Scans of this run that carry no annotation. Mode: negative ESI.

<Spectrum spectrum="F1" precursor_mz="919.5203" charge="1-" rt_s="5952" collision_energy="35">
<m_z>413.4484 414.3082 431.4507 432.4785 487.3499 488.3289 505.2559 506.3936 755.5466 756.5045 773.4182 774.4592</m_z>
<y>3.8 2.3 5.2 3.3 4.9 10.2 10.8 9.0 2.0 4.2 21.9 100.0</y>
</Spectrum>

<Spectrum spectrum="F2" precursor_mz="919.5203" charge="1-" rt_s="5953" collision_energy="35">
<m_z>285.2844 413.3799 414.2950 415.2722 431.4222 432.2988 433.0851 488.4449 489.4611 505.3851 506.4239 507.3572 578.6057 756.3141 757.5233 773.7077 774.5420 775.4965 776.5595 815.3127 877.4404 903.8860</m_z>
<y>1.2 4.0 4.4 5.6 4.7 6.5 1.5 6.0 8.7 9.3 9.7 10.3 1.2 1.6 5.4 7.4 40.6 100.0 1.5 1.4 1.5 1.6</y>
</Spectrum>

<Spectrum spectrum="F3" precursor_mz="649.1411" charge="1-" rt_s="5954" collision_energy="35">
<m_z>518.2789 561.3470 563.3066 563.9660 574.6924 581.2576 587.6492 588.9202 590.3885 591.6469 593.4533 594.4065 595.2643 602.1270 603.6091 604.6216 605.3940 607.0948 613.6219 619.6990 631.0563 631.7921</m_z>
<y>3.3 4.5 3.5 4.6 3.4 4.8 13.0 4.2 4.4 9.8 6.8 12.8 3.4 4.0 33.7 25.5 100.0 4.3 9.2 3.5 21.4 18.2</y>
</Spectrum>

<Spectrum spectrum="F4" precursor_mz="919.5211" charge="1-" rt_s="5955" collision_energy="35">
<m_z>413.3516 414.3215 415.2151 431.2731 432.4641 433.4479 487.2303 488.3175 489.2963 505.3829 506.3566 507.4202 756.1687 757.4374 773.7199 774.6495 775.5216 861.6752 885.3342 903.8824</m_z>
<y>1.9 5.0 2.9 5.1 5.4 1.8 1.0 10.0 4.2 7.6 10.6 17.6 2.1 7.0 11.7 34.6 100.0 1.0 1.9 2.6</y>
</Spectrum>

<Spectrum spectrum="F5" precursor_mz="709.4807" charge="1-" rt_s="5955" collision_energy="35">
<m_z>279.2753 280.2780 350.3839 429.3531 447.3832 448.1883 507.6644 529.3229 605.8373 635.5204 648.4656 650.1516 665.5711 666.6553 691.2274 692.4938</m_z>
<y>100.0 26.2 1.2 1.8 10.2 2.8 1.0 1.1 1.4 1.6 1.1 2.1 1.3 1.2 5.6 3.1</y>
</Spectrum>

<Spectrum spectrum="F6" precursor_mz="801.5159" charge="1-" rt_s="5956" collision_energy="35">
<m_z>285.3334 295.3643 313.3569 345.3607 369.2842 413.3599 431.3008 468.9300 487.3079 489.3795 505.3165 515.1865 581.5759 584.9852 631.3605 698.9851 709.4694 727.5331 742.8331 755.4457 782.8633 783.5738</m_z>
<y>1.9 1.2 8.5 1.3 3.0 36.0 27.6 1.9 100.0 2.8 89.6 1.9 1.8 1.2 1.6 1.2 2.5 16.9 1.4 2.3 3.3 1.8</y>
</Spectrum>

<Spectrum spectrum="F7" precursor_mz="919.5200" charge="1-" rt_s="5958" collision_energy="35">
<m_z>413.2468 414.3367 415.2486 431.3417 432.4039 433.3491 487.2516 488.2558 489.4305 505.3882 506.3635 507.3585 756.4133 757.3531 773.4417 774.4570 775.4799</m_z>
<y>2.8 2.1 2.0 5.7 6.0 2.6 2.9 7.6 4.8 9.3 11.5 10.0 1.9 4.1 6.8 35.1 100.0</y>
</Spectrum>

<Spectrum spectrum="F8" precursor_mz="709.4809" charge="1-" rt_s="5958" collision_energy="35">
<m_z>278.0380 279.2095 280.2786 372.3090 429.3546 447.2437 448.2733 495.7257 620.5667 624.6420 649.7466 652.7173 665.7302 674.0480 675.9113 691.2758 692.3294</m_z>
<y>1.4 100.0 33.1 1.1 1.5 10.8 7.1 1.5 1.3 1.1 2.3 2.3 2.6 2.2 1.4 8.2 7.9</y>
</Spectrum>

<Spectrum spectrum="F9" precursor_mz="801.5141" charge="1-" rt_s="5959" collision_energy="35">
<m_z>285.1129 313.3394 345.1025 351.2642 369.3550 413.4042 415.1901 431.3822 469.8649 487.3453 505.2666 507.5017 545.4783 709.5135 727.3842 740.0068 740.6355 743.4250 757.3005 757.9811 780.8480 783.5339</m_z>
<y>1.7 11.7 2.9 1.4 1.5 74.3 3.1 32.2 1.9 99.1 100.0 2.7 1.4 3.7 11.3 2.7 2.2 1.8 3.7 1.6 2.8 3.9</y>
</Spectrum>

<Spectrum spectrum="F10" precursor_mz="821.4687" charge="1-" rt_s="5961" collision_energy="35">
<m_z>249.1202 289.2197 307.2317 524.8713 630.2798 631.8671 677.4647 692.8693 693.7593 717.5983 726.3806 756.5418 757.5665 759.1167 760.6281 775.3115 776.6395 777.6641 799.7906 802.4360 803.2235 803.8808</m_z>
<y>24.9 94.8 14.4 24.3 14.1 13.3 13.7 24.0 22.0 16.1 14.9 22.9 23.6 14.2 14.4 100.0 22.7 44.2 29.4 33.2 41.3 44.3</y>
</Spectrum>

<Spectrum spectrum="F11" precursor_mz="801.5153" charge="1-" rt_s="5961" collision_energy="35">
<m_z>267.2920 285.3147 313.3699 413.3768 415.4277 431.2969 441.2115 459.4471 487.3835 489.1949 505.3008 507.2587 709.6337 711.5010 721.5611 727.5418 739.7059 780.9158 783.3000</m_z>
<y>2.1 2.3 8.9 41.6 1.2 31.6 1.5 2.9 96.7 1.8 100.0 2.9 3.4 1.0 1.1 7.7 1.2 1.9 3.7</y>
</Spectrum>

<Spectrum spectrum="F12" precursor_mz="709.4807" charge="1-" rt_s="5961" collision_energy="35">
<m_z>279.2588 429.2428 447.3774 448.3921 457.4210 585.6302 606.6484 647.3653 648.1230 649.3824 650.6583 651.7858 665.7408 666.5461 675.9301 689.9149 691.5441 692.5622</m_z>
<y>100.0 1.1 12.3 3.2 1.9 1.1 1.5 1.7 1.1 2.4 2.2 1.4 1.8 1.3 1.4 1.1 7.4 1.5</y>
</Spectrum>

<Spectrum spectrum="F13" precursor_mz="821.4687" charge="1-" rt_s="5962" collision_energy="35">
<m_z>249.1160 289.1730 290.2809 526.1848 549.4807 721.9291 742.2375 748.0539 758.1607 761.6791 762.6012 764.4434 776.2955 778.6757 784.7087 786.1932 791.6836 801.9715 803.1218 803.9311 804.6146 805.6871</m_z>
<y>29.1 70.6 35.5 31.7 25.6 22.4 35.3 57.2 31.2 89.7 22.2 22.9 100.0 46.5 27.2 94.2 30.4 17.5 25.4 88.7 35.5 31.0</y>
</Spectrum>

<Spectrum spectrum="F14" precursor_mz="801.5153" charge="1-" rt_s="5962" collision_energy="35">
<m_z>313.3389 314.2706 345.1943 413.2625 414.3217 431.4307 432.3539 487.3418 488.3860 505.3327 506.2922 507.2740 662.7138 710.6378 727.3370 728.5818 742.1510 756.2464 757.8527 758.8138 783.6180 784.5005</m_z>
<y>5.4 3.0 5.0 47.3 35.3 21.5 14.8 64.7 100.0 70.8 86.3 3.5 2.9 3.3 3.8 7.4 3.9 11.8 3.1 5.2 2.6 3.8</y>
</Spectrum>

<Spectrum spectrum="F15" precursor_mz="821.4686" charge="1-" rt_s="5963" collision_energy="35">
<m_z>289.3155 307.1322 478.4493 485.4710 507.3790 525.1313 543.2783 558.3007 607.4998 635.4695 717.9584 742.8983 747.4740 754.9765 757.3564 762.6855 774.5930 775.4346 776.8366 778.9031 803.0107 803.8806</m_z>
<y>83.1 10.4 20.2 12.3 26.1 32.6 11.6 10.5 17.8 18.6 10.2 11.5 16.5 17.5 18.8 13.0 36.2 100.0 25.2 9.7 47.3 39.1</y>
</Spectrum>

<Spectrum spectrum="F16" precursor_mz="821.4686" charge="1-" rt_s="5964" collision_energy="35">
<m_z>289.2914 290.1861 307.3168 331.4000 485.5594 525.2074 543.7791 698.9234 704.7862 706.6022 743.4611 758.2533 759.8542 761.4669 762.1208 763.7471 776.2536 778.6722 786.4609 795.3157 803.6557 804.4886</m_z>
<y>27.1 15.2 19.4 27.6 12.0 18.8 33.0 13.6 11.4 11.0 22.3 11.0 16.1 15.0 15.8 26.4 53.4 27.5 100.0 23.5 61.1 38.2</y>
</Spectrum>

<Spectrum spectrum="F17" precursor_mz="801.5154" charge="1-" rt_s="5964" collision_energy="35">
<m_z>313.2074 342.3822 413.1982 414.3582 431.3495 432.3054 487.2700 488.3734 489.4871 505.2770 506.3576 527.3187 570.4574 709.5764 710.4506 721.8462 727.4652 728.4579 742.2291 756.3314 783.9043 791.2267</m_z>
<y>17.0 2.2 45.5 48.1 22.5 22.8 87.7 100.0 2.2 69.0 86.8 2.2 2.8 2.3 8.6 2.1 4.6 7.9 6.8 6.7 3.7 2.6</y>
</Spectrum>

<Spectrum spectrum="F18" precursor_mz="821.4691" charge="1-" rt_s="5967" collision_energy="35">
<m_z>290.3345 435.1004 477.0454 496.2803 521.5580 537.4575 593.8068 607.7945 676.4200 707.7394 713.4723 758.1379 760.4639 761.9396 762.6874 776.1545 786.4963 787.2299 795.0534 803.7219 804.6896 805.6106</m_z>
<y>10.7 8.6 8.2 10.1 9.5 11.6 10.4 26.5 10.8 10.3 17.1 31.1 9.7 13.4 21.2 100.0 78.0 10.0 8.2 45.1 58.0 24.4</y>
</Spectrum>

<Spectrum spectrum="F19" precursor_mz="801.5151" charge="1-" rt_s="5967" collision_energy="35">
<m_z>285.3388 313.3299 314.3392 345.3419 346.1541 413.2657 414.3373 428.2082 431.3814 432.4724 487.3530 488.3660 505.3407 506.3088 670.0632 710.6900 724.0101 727.4357 728.5994 756.3505 758.7066 774.2863</m_z>
<y>2.7 12.0 5.5 5.0 5.8 28.5 34.9 2.7 20.1 28.8 60.9 93.6 84.6 100.0 4.4 2.2 2.6 6.4 14.2 8.5 4.1 2.0</y>
</Spectrum>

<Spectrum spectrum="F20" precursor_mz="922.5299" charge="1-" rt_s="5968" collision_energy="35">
<m_z>414.4837 415.4352 433.2368 434.2926 487.7081 488.3852 489.2721 505.5820 506.6821 507.5369 508.5136 720.2828 757.1694 758.4223 774.5140 775.5081 776.5573 827.6318 859.2267 864.6730 865.9986 904.1660</m_z>
<y>4.8 2.7 8.3 4.5 4.7 6.8 5.9 4.7 8.3 16.4 8.0 2.7 1.8 7.1 21.4 33.8 100.0 2.9 2.0 2.4 4.0 7.3</y>
</Spectrum>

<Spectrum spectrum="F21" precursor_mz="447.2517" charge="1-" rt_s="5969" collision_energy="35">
<m_z>211.1131 279.2534 429.4862</m_z>
<y>5.3 100.0 1.3</y>
</Spectrum>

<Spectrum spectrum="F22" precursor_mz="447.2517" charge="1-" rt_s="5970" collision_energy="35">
<m_z>211.2481 253.1063 279.2687 280.3316 293.0013 421.2558 430.1908 431.3972 433.1798</m_z>
<y>4.2 1.8 31.0 100.0 1.4 1.2 2.2 7.7 1.1</y>
</Spectrum>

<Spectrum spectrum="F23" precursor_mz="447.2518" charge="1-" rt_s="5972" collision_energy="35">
<m_z>185.0625 211.1410 253.1641 279.2429</m_z>
<y>1.3 5.1 1.1 100.0</y>
</Spectrum>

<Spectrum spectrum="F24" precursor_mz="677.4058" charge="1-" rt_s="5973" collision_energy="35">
<m_z>289.2376 344.3499 417.2343 554.9514 563.3160 572.4207 573.3129 591.6324 593.8908 595.2569 603.4438 613.3969 615.5942 617.4705 619.6469 630.9684 631.8570 632.5915 633.6568 641.6676 658.4039 659.5367</m_z>
<y>10.6 12.6 10.8 31.3 17.2 12.5 28.1 10.2 8.7 9.0 20.6 39.8 20.9 10.0 17.5 50.8 8.7 12.6 56.0 33.4 17.3 100.0</y>
</Spectrum>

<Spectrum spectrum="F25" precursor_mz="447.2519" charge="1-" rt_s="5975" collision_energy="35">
<m_z>185.0605 211.1550 253.1331 279.3253</m_z>
<y>1.3 4.3 1.2 100.0</y>
</Spectrum>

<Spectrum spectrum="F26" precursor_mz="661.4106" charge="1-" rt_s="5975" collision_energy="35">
<m_z>331.1097 419.3640 425.3224 445.0101 451.3036 481.3803 539.3879 549.6317 559.6591 561.0314 563.2792 597.2680 601.3693 615.1614 617.5668 618.7700 629.2296 641.1250 642.6193 643.6596 645.2577 646.4282</m_z>
<y>4.8 7.0 5.0 4.4 3.6 6.2 25.3 4.7 4.1 5.9 4.5 21.2 4.1 100.0 38.6 4.4 6.0 6.6 5.9 12.1 4.2 3.6</y>
</Spectrum>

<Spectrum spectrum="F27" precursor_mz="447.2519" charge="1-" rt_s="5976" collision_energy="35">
<m_z>181.0777 183.1359 186.0223 194.9462 210.0827 211.0696 250.0274 253.1423 342.8796 360.0496 378.1704 379.1913 403.2190 404.3655 412.6920 421.0123 428.1707 429.1171 430.1455 431.3786 432.3095 433.1819</m_z>
<y>3.6 12.9 6.3 8.0 10.4 32.9 5.7 11.5 2.7 3.6 4.2 2.9 6.6 6.2 7.8 9.2 7.9 14.7 25.0 100.0 4.9 5.4</y>
</Spectrum>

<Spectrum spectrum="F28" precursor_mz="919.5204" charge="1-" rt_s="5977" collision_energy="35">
<m_z>413.3560 431.3801 487.3045 505.3038 755.4482 773.4319 774.1040</m_z>
<y>6.2 8.2 13.2 20.2 7.5 100.0 1.1</y>
</Spectrum>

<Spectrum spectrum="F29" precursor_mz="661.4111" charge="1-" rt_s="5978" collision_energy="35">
<m_z>252.9674 423.2498 477.5100 513.2256 521.4247 539.3703 557.1785 563.3807 574.9229 579.1391 597.1768 599.7413 601.4746 615.2775 617.6757 625.3957 627.5233 633.8080 641.1880 642.9525 643.6550 645.4907</m_z>
<y>2.8 5.3 3.2 3.0 2.9 12.6 11.1 4.7 4.2 4.4 40.0 21.4 6.0 100.0 23.7 5.1 6.7 3.7 9.6 7.3 26.1 5.8</y>
</Spectrum>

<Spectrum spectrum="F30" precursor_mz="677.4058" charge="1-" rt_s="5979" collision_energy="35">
<m_z>209.0404 413.9955 489.5204 507.9058 511.2092 537.5576 555.2032 573.2429 597.6368 603.4157 609.4097 612.9323 613.5343 615.5671 617.4407 619.5811 631.1107 632.7220 633.6218 641.8403 659.0652 659.8087</m_z>
<y>12.4 7.8 6.5 7.8 9.4 24.9 27.0 9.7 8.3 10.2 9.9 19.3 10.3 30.6 10.5 11.4 100.0 25.1 69.2 18.7 61.5 93.8</y>
</Spectrum>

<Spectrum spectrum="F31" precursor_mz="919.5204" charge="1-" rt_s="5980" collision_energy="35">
<m_z>413.2872 431.3831 487.3003 505.2672 755.5046 773.4174</m_z>
<y>4.0 6.8 11.2 17.1 5.4 100.0</y>
</Spectrum>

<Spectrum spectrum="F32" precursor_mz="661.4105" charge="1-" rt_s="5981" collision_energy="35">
<m_z>371.3872 491.4606 507.5971 521.5046 539.3259 557.1080 575.2040 577.3467 579.4368 593.1425 597.0601 597.7722 599.7156 601.8284 602.7167 603.5300 615.2537 616.5269 617.6235 641.0516 643.1419 643.7722</m_z>
<y>5.1 3.7 3.0 5.3 23.1 5.0 3.0 3.4 8.9 2.9 20.8 5.4 17.7 5.9 3.0 3.3 100.0 5.4 22.4 3.9 18.9 16.8</y>
</Spectrum>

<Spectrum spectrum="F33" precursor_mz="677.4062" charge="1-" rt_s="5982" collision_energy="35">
<m_z>249.2648 316.2628 537.4661 549.7448 555.2524 589.5770 591.4886 603.4625 612.9721 614.0835 614.9480 615.7604 617.5794 619.6915 631.2973 632.2066 633.6308 635.5071 643.1966 657.2847 658.7845 659.6006</m_z>
<y>7.2 7.6 10.0 7.0 29.6 12.5 7.2 7.7 38.7 7.5 18.9 30.0 9.7 15.9 100.0 8.4 91.8 7.8 8.9 11.5 17.0 71.6</y>
</Spectrum>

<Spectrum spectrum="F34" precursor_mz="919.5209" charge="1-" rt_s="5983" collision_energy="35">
<m_z>413.3683 431.3515 487.3239 505.3971 755.4196 773.4201</m_z>
<y>5.9 9.4 12.2 18.4 4.8 100.0</y>
</Spectrum>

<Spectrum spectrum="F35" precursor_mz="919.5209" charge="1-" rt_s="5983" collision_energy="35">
<m_z>413.3994 414.2999 431.3975 432.3332 487.3267 488.3851 505.3469 506.3795 755.3234 756.4443 773.5959 774.4257 876.5891</m_z>
<y>4.8 2.6 6.6 5.4 7.3 6.5 12.1 9.8 1.1 4.8 39.9 100.0 1.0</y>
</Spectrum>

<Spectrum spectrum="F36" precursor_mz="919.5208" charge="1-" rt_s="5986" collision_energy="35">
<m_z>413.2989 414.2870 431.3306 432.4777 487.4228 488.2906 505.3707 506.3826 719.4828 755.2692 756.5275 773.4345 774.5903</m_z>
<y>3.7 3.1 5.3 4.2 6.5 7.0 11.2 15.4 1.0 1.5 7.4 28.7 100.0</y>
</Spectrum>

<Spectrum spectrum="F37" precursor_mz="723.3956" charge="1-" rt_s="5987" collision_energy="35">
<m_z>209.1021 249.2245 255.0547 445.1863 453.5518 469.3884 525.1342 576.6535 606.7422 607.9716 663.0211 664.1786 665.2839 676.4343 677.1550 678.9528 679.9156 686.7136 687.4742 702.9296 704.9492 705.7574</m_z>
<y>37.7 100.0 13.3 18.6 17.3 10.1 12.8 12.1 21.7 8.9 19.5 27.8 14.1 19.1 88.5 31.2 24.5 15.9 10.0 9.1 43.9 76.1</y>
</Spectrum>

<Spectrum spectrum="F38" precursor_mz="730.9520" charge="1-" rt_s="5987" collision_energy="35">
<m_z>269.1015 280.9866 331.1841 381.1437 431.0657 481.0637 563.1796 565.6681 581.1989 601.5536 614.5416 628.3331 643.5833 661.9893 669.7007 670.5888 680.3505 684.2611 686.9867 694.5158 711.0176 713.0665</m_z>
<y>22.2 39.0 63.4 21.0 20.5 13.0 13.7 16.1 13.9 38.2 14.9 21.9 12.6 13.1 20.0 17.6 14.4 18.2 21.5 12.4 22.8 100.0</y>
</Spectrum>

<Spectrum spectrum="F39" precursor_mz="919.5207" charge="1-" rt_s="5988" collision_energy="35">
<m_z>285.3132 413.3395 414.3012 431.2809 432.2792 487.5295 488.4717 505.3711 506.3627 755.5194 756.5665 773.5878 774.5864</m_z>
<y>1.2 3.8 1.4 5.9 3.3 6.7 9.0 12.9 14.8 2.6 8.8 32.7 100.0</y>
</Spectrum>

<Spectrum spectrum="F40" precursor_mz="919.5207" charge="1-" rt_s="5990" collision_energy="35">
<m_z>381.3609 413.3725 415.4011 431.1406 432.3546 433.3080 487.4050 488.3178 489.4380 505.2380 506.2316 507.3865 667.4933 756.3076 757.3604 773.4429 774.5074 775.4744 818.2972 847.4247 855.2246 903.5437</m_z>
<y>1.3 5.6 1.6 6.6 6.1 6.1 7.3 6.3 5.3 8.5 30.9 15.2 1.5 5.1 7.3 14.6 54.8 100.0 2.5 1.4 1.8 2.5</y>
</Spectrum>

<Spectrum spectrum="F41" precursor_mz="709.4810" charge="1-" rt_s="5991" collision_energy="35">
<m_z>277.0891 279.2452 280.3240 429.4825 447.2390 448.2984 457.7127 563.6317 581.8889 635.6492 649.6797 656.1060 656.7259 665.6029 691.0181 691.6738 692.5518</m_z>
<y>1.0 100.0 36.4 1.2 11.3 5.3 1.1 1.5 1.3 1.0 1.9 1.1 1.1 1.3 1.9 7.2 3.1</y>
</Spectrum>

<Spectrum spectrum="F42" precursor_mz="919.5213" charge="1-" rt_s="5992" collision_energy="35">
<m_z>413.1565 414.2690 431.4121 432.4427 433.2858 487.3641 488.3730 489.3209 505.3176 506.3559 507.3588 748.2744 756.6122 757.5352 773.4966 774.5591 775.5316 829.7425 850.0932 903.2291</m_z>
<y>1.6 4.5 9.7 3.5 2.0 4.5 13.1 6.5 5.0 9.2 11.2 1.5 5.8 5.2 7.5 39.7 100.0 1.3 1.4 7.1</y>
</Spectrum>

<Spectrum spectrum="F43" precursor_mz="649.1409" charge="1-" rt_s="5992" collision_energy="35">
<m_z>302.3606 492.3808 495.3654 521.6169 530.3681 531.3006 543.7816 549.4600 560.6445 563.3599 565.3925 587.6027 588.4805 589.5457 591.4698 593.6634 603.7018 604.7258 605.3309 613.2049 630.5222 631.5829</m_z>
<y>4.0 3.5 5.4 8.2 4.5 5.2 4.5 7.8 5.4 10.4 11.3 32.2 4.8 15.1 13.1 10.8 16.8 17.5 100.0 6.8 15.2 41.7</y>
</Spectrum>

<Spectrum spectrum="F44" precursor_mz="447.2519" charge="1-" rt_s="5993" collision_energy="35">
<m_z>279.2602 280.3469 403.2930 429.4072 430.3560 431.3782</m_z>
<y>24.5 100.0 1.3 3.8 2.3 8.0</y>
</Spectrum>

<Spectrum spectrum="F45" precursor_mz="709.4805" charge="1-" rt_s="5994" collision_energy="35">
<m_z>279.2484 280.2986 281.3028 429.4918 447.3154 448.2879 457.2216 544.5417 593.3480 605.8039 649.7499 650.7014 664.1122 665.1179 672.6363 691.4711 692.3116</m_z>
<y>100.0 40.7 1.5 1.5 16.1 6.6 2.0 1.4 1.5 1.6 3.1 1.9 1.7 1.1 1.0 3.5 1.7</y>
</Spectrum>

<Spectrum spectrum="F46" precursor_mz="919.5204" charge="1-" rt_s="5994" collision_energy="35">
<m_z>413.2997 414.4792 415.2327 431.3368 432.2821 433.2924 487.3854 488.3627 489.2808 505.5140 506.4767 507.4406 529.3370 648.3091 650.3649 755.4236 756.7548 757.6390 773.8397 774.6920 775.5075 869.7003</m_z>
<y>2.4 7.6 2.6 3.0 3.4 3.2 6.2 9.5 4.0 5.0 4.9 7.8 1.3 1.1 1.1 1.1 2.0 5.0 8.1 34.7 100.0 1.6</y>
</Spectrum>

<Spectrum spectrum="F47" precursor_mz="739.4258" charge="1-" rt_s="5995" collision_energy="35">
<m_z>283.2025 343.1052 395.4424 459.2700 469.4575 492.7210 509.7260 567.3786 607.6313 631.1599 651.7654 652.7953 678.0667 679.3448 691.1513 692.7465 693.3665 694.7257 695.7744 703.5459 720.6547 721.7542</m_z>
<y>1.7 1.5 1.7 2.8 2.7 1.7 1.7 2.0 3.0 3.6 1.6 1.9 4.9 23.9 1.6 25.9 100.0 7.4 5.1 4.5 10.7 9.1</y>
</Spectrum>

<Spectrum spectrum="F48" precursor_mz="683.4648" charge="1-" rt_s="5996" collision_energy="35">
<m_z>255.2650 277.2992 279.3327 417.1447 423.3436 425.1371 463.4543 467.3882 469.4008 511.6746 567.1835 603.1856 625.3874 636.8678 638.6218 647.4810 649.2457 653.2084 664.4061 665.2515 665.8730 667.4875</m_z>
<y>34.9 100.0 20.8 4.3 12.4 3.2 4.2 5.8 4.2 3.6 4.8 6.0 3.0 9.0 2.9 8.2 5.1 3.1 6.4 21.9 5.0 2.9</y>
</Spectrum>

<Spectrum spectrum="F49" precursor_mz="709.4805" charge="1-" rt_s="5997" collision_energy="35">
<m_z>277.2808 279.2324 280.2981 281.3193 430.1593 447.2643 448.4599 621.7744 634.6162 650.6809 665.7023 666.6533 681.7853 691.5529 692.5617</m_z>
<y>1.5 100.0 31.6 2.2 2.5 10.4 5.4 1.1 1.7 1.2 1.6 1.0 1.0 5.0 3.9</y>
</Spectrum>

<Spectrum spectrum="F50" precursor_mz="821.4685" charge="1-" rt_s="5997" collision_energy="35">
<m_z>249.0805 289.2218 307.2005 406.4001 479.7820 507.4305 525.1127 562.5582 705.5206 716.9824 732.9426 757.5541 759.7298 760.4233 761.5616 773.5934 775.3498 776.3313 785.7153 787.6304 802.7814 803.7992</m_z>
<y>34.7 100.0 36.9 11.5 11.2 34.0 19.6 11.6 11.6 24.6 11.4 25.9 8.2 13.2 13.1 10.1 54.2 11.2 8.4 12.7 24.3 69.7</y>
</Spectrum>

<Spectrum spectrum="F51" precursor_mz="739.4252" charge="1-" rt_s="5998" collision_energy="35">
<m_z>223.0595 251.2073 279.3514 379.9965 469.0836 479.3526 484.5260 525.7591 593.4797 607.3011 619.6744 630.9664 678.5998 679.4379 680.4448 681.5966 693.3002 694.9565 711.0400 719.2385 720.5854 721.4510</m_z>
<y>3.0 1.3 1.4 1.2 1.3 1.4 1.7 1.6 1.1 2.1 2.4 2.0 1.5 8.4 2.9 2.4 100.0 2.7 1.1 2.0 3.4 8.2</y>
</Spectrum>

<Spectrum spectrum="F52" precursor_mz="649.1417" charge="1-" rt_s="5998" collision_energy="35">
<m_z>377.2151 443.4089 478.3615 503.5277 510.4883 530.4077 562.9794 564.3261 569.6312 574.6628 587.1256 589.5573 603.5425 604.7350 605.3364 611.1913 613.4225 620.2429 629.1282 630.3401 631.4933 633.4023</m_z>
<y>4.5 4.5 4.8 3.9 4.6 7.7 8.0 4.4 5.8 6.6 14.4 5.0 35.8 27.4 100.0 4.6 5.3 10.7 7.4 17.6 40.7 9.6</y>
</Spectrum>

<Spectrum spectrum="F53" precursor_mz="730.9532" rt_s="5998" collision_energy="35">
<m_z>269.1635 280.9223 331.1594 381.0891 413.2966 431.1088 447.4576 478.7430 480.9092 496.2861 550.3139 553.4100 581.0677 626.7582 628.4147 671.4779 684.3647 695.1921 710.8866 712.1857 713.5235 714.2150</m_z>
<y>19.9 63.5 61.3 28.4 22.4 37.9 34.3 19.8 59.1 17.0 18.5 29.7 37.3 17.3 17.3 22.4 25.3 34.9 50.4 100.0 44.6 34.8</y>
</Spectrum>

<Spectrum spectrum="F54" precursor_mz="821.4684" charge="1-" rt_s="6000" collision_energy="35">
<m_z>253.0928 289.1979 307.2172 353.2184 484.6519 491.2330 507.2308 525.2687 540.8862 543.2334 565.1769 578.8161 638.4255 718.0128 744.9048 754.9456 757.2242 775.2443 776.9551 778.6251 802.4801 803.2356</m_z>
<y>6.3 73.5 20.8 7.2 12.5 12.0 18.5 14.7 9.9 13.6 6.8 8.5 7.0 7.5 8.6 14.6 33.6 100.0 10.1 8.1 19.3 70.7</y>
</Spectrum>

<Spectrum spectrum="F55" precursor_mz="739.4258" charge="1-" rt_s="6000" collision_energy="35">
<m_z>223.2446 251.1028 409.7493 437.4421 443.4813 459.1993 475.1256 508.5626 622.8262 633.5204 634.7747 649.6052 651.2237 664.6662 667.7371 679.3128 685.1697 693.2872 694.6188 695.6516 720.9758 721.8590</m_z>
<y>1.2 3.2 1.2 1.3 1.3 2.8 1.3 2.7 5.1 1.8 1.1 2.0 1.4 1.5 1.1 9.3 1.6 100.0 1.2 1.9 6.9 5.0</y>
</Spectrum>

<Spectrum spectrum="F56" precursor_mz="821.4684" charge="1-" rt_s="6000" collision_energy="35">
<m_z>289.2079 307.3061 485.2104 486.0618 492.4000 508.2980 525.4293 526.2226 566.0272 608.5849 731.6740 736.7982 745.8840 758.2397 759.6006 776.0244 776.6639 786.2798 788.9470 802.7486 803.6602 804.6918</m_z>
<y>62.8 36.4 27.2 13.5 16.3 17.1 24.0 14.4 16.6 22.2 16.7 15.9 16.0 69.2 26.6 61.1 16.2 78.1 14.9 17.0 100.0 47.0</y>
</Spectrum>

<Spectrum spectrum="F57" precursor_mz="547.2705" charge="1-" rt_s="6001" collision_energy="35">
<m_z>174.9483 177.1260 179.1451 221.1590 323.2698 338.3631 339.2527 341.2751 351.3596 356.2438 357.3190 369.3685 379.2516 405.1732 459.0626 463.3044 487.4236 501.4354 503.3378 519.3007 528.7852 529.4019</m_z>
<y>3.5 2.8 3.3 3.1 6.4 2.7 7.6 16.9 7.2 7.7 27.8 12.4 6.9 5.2 1.7 2.3 4.9 3.3 7.3 1.5 15.9 100.0</y>
</Spectrum>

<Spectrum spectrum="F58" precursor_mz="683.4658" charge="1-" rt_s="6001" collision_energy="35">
<m_z>253.3119 255.2846 277.2942 279.1822 387.3679 423.2965 431.2279 465.4210 507.5323 541.3151 621.6427 622.5958 623.2226 623.8389 637.4568 639.4019 647.4658 663.2188 664.7917 665.5413 667.7331 683.4573</m_z>
<y>6.8 51.8 100.0 8.7 3.9 17.7 4.7 3.2 3.5 3.2 12.1 4.7 4.6 6.7 3.4 10.1 11.0 3.7 14.2 30.9 5.4 3.3</y>
</Spectrum>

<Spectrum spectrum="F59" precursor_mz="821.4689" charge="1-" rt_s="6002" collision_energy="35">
<m_z>249.2754 271.1856 289.2449 295.2774 307.3200 359.1025 485.1484 507.0999 525.2205 649.0247 746.9990 757.2547 761.6972 762.5876 763.3763 774.6739 775.2938 777.2258 785.6204 801.1160 802.6382 803.6634</m_z>
<y>50.3 14.1 99.0 6.0 37.8 7.6 6.9 12.3 35.2 5.6 8.3 49.7 15.1 10.1 9.1 11.2 100.0 14.2 5.4 6.8 31.9 18.4</y>
</Spectrum>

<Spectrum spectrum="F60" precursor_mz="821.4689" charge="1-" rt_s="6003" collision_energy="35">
<m_z>263.3318 289.2319 290.2931 307.6775 526.2031 544.5459 569.3824 599.1462 605.8536 618.4041 629.8351 658.4306 691.2221 693.9211 758.3720 775.5312 776.3945 779.0394 785.6749 786.5009 803.5533 804.5526</m_z>
<y>9.7 51.9 34.5 30.7 20.8 21.4 8.6 8.9 7.3 10.4 8.8 7.2 11.5 10.9 31.1 10.9 100.0 9.3 14.5 20.9 47.5 22.6</y>
</Spectrum>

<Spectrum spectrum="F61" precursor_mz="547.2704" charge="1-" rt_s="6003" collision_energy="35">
<m_z>164.0820 167.1553 175.1231 179.0548 323.2915 339.2915 341.2784 351.2783 356.3411 357.3887 369.2737 379.2759 405.2303 445.3107 463.1268 487.3032 501.2432 502.5678 503.4708 519.5508 528.4681 529.3593</m_z>
<y>2.8 2.4 4.0 3.9 4.1 11.0 21.1 5.0 13.8 23.5 16.6 2.4 3.2 1.7 2.8 1.8 1.5 3.0 4.0 3.1 4.7 100.0</y>
</Spectrum>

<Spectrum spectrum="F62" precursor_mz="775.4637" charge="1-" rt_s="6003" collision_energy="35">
<m_z>249.2822 289.3104 322.9184 450.0362 485.0446 489.4776 506.8795 521.2923 525.2886 543.3980 673.3572 705.9095 707.7117 713.6526 728.3838 729.4277 731.8288 754.9125 755.8016 756.8721 757.4991 759.9868</m_z>
<y>14.3 46.9 7.9 10.3 10.2 9.2 9.7 19.9 30.0 19.9 7.8 11.0 10.4 15.2 8.4 14.8 16.2 16.1 13.0 41.1 100.0 9.5</y>
</Spectrum>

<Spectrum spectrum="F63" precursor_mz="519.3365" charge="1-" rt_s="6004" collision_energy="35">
<m_z>262.9225 265.1339 266.1537 433.4787 459.2968 460.4487 473.1893 475.3038 476.4781 477.4641 501.3730 502.5153 503.4196 504.4297</m_z>
<y>1.1 16.2 2.2 1.8 1.8 1.0 1.2 33.0 10.8 1.8 100.0 45.4 32.5 18.5</y>
</Spectrum>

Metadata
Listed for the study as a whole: Petroselinum crispum, blank sample
Instrument: LTQ-FT (Thermo Fisher Scientific)
This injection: cultivar: Paramount; treatment: greenhouse grown, 15N labeled; organism: Petroselinum crispum; tissue: shoot
Study: LC-MS analysis of parsley
Accession: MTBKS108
